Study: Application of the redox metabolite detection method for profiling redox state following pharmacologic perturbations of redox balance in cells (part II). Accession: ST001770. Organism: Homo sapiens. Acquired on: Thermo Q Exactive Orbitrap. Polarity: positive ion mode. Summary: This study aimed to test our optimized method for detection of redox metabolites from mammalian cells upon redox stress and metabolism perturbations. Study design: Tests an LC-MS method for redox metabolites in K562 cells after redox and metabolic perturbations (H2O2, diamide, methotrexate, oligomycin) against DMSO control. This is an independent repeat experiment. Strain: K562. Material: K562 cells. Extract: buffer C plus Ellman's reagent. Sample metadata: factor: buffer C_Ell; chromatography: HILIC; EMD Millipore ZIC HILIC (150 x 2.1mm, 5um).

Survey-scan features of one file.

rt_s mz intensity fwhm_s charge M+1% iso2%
178 134.978 1.5e5 11 - - -
178 265.118 1.3e5 13 - - -
178 460.268 1.2e5 11 - - -
178 177.113 1.2e5 62 - - -
180 425.137 9.3e5 24 1 22 -
180 268.960 8.9e5 32 - - -
180 202.180 7.7e5 122 - - -
180 174.055 7.5e5 15 - - -
180 234.076 6.9e5 52 - - -
180 332.330 6.1e5 71 1 28 -
180 178.122 4.5e5 56 - - -
180 120.048 4.5e5 13 - - -
180 275.105 3.5e5 15 - - -
180 331.001 3.3e5 118 - - -
180 330.165 2.8e5 17 - - -
180 158.034 2.8e5 11 - - -
180 514.931 2.4e5 30 - - -
180 360.362 2.4e5 73 - - -
180 372.065 2.0e5 56 - - -
180 560.470 2.0e5 88 - - -
180 277.118 1.8e5 15 - - -
180 100.112 1.8e5 22 - - -
180 532.384 1.6e5 73 - - -
180 330.008 1.6e5 11 - - -
180 250.050 1.6e5 63 - - -
180 215.139 1.6e5 17 - - -
180 83.016 1.6e5 9 - - -
180 194.117 1.5e5 50 - - -
180 198.128 1.4e5 69 - - -
180 171.185 1.4e5 39 - - -
182 79.025 8.0e5 15 - - -
182 190.050 7.8e5 15 - - -
182 129.075 6.2e5 9 - - -
182 152.047 5.8e5 127 - - -
182 428.275 4.0e5 39 - - -
182 464.373 3.6e5 78 - - -
182 124.052 2.7e5 13 - - -
182 279.101 2.4e5 56 - - -
182 212.212 2.2e5 63 - - -
182 166.086 2.2e5 13 - - -
182 272.185 2.1e5 19 - - -
182 576.409 2.0e5 35 - - -
182 285.199 1.9e5 101 - - -
182 183.078 1.7e5 84 - - -
182 421.335 1.6e5 52 - - -
182 79.036 1.6e5 15 - - -
182 252.997 1.1e5 9 - - -
185 263.095 1.0e6 15 - - -
185 79.003 7.4e5 6 - - -
185 210.196 6.6e5 112 - - -
185 356.279 3.3e5 152 - - -
185 448.363 3.2e5 56 - - -
185 129.138 2.6e5 63 - - -
185 171.138 2.2e5 80 - - -
185 158.165 1.9e5 67 - - -
185 490.110 1.9e5 11 - - -
185 247.107 1.6e5 13 - - -
185 383.399 1.6e5 43 - - -
185 775.601 1.5e5 15 - - -
185 147.168 1.5e5 37 - - -
185 308.952 1.2e5 17 - - -
187 252.109 4.1e5 13 - - -
187 170.092 3.8e5 17 - - -
187 253.127 2.3e5 15 - - -
187 340.267 2.2e5 82 - - -
187 298.185 2.2e5 17 - - -
187 72.081 2.1e5 22 - - -
187 768.587 1.9e5 19 - - -
187 103.955 1.7e5 15 - - -
187 241.154 1.7e5 13 - - -
187 115.123 1.6e5 78 - - -
187 806.568 1.6e5 17 - - -
187 208.169 1.5e5 30 - - -
187 704.521 1.5e5 32 - - -
187 460.269 1.3e5 30 - - -
187 716.556 1.2e5 26 - - -
187 736.574 1.1e5 30 - - -
187 813.617 1.0e5 30 - - -
187 459.415 8.3e4 22 - - -
187 690.541 7.9e4 11 - - -
187 383.216 5.9e4 11 - - -
189 146.980 6.6e5 17 - - -
189 420.331 5.1e5 171 - - -
189 399.027 4.2e5 15 1 24 -
189 172.115 3.3e5 137 - - -
189 179.103 2.7e5 13 - - -
189 194.084 2.3e5 58 - - -
189 154.044 1.8e5 122 - - -
189 270.154 1.7e5 13 - - -
189 355.086 1.6e5 11 - - -
189 84.620 1.6e5 34 - - -
189 161.096 1.6e5 80 - - -
189 720.550 1.5e5 24 1 48 -
189 811.666 1.3e5 28 - - -
189 132.102 1.2e5 24 - - -
189 149.013 1.2e5 17 - - -
189 705.582 1.1e5 28 - - -
189 364.136 1.0e5 9 - - -
189 358.295 9.6e4 32 - - -
189 462.145 9.3e4 26 - - -
